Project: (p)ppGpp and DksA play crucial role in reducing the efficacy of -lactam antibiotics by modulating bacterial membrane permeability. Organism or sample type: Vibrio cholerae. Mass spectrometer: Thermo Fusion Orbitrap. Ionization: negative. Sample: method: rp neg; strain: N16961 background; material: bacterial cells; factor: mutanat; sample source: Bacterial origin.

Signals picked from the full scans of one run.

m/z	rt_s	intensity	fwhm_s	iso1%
223.963	331	3.0e3	9	-
236.999	331	2.8e3	20	-
130.944	332	3.2e4	96	-
112.999	332	1.8e4	430	-
197.808	332	1.4e4	28	-
90.995	332	1.3e4	27	-
770.177	332	1.3e4	7	-
792.159	332	6.3e3	7	-
193.952	332	4.6e3	41	-
168.949	332	4.3e3	20	-
201.113	332	4.0e3	23	-
269.838	332	4.0e3	52	-
246.865	332	3.5e3	16	-
606.074	332	3.0e3	20	-
90.773	334	6.8e3	25	-
91.235	334	6.7e3	11	-
392.868	334	5.5e3	117	-
119.907	334	5.4e3	115	-
142.996	334	4.8e3	34	-
256.822	334	4.6e3	44	-
218.989	334	4.3e3	25	-
518.553	336	2.3e4	9	-
592.049	336	1.1e4	7	-
316.152	336	8.5e3	9	-
153.868	336	4.9e3	39	-
115.015	336	3.9e3	28	-
122.894	336	3.1e3	18	-
111.009	336	3.1e3	9	-
435.906	336	2.8e3	23	-
134.047	338	3.5e4	250	-
480.886	338	3.6e3	14	-
199.849	338	3.6e3	14	-
262.912	338	3.5e3	13	-
127.076	338	2.6e3	18	-
229.029	339	2.9e4	9	-
332.059	339	2.9e4	7	-
374.157	339	6.3e3	13	-
269.845	339	6.2e3	41	-
365.889	339	4.4e3	50	-
149.024	339	4.3e3	32	-
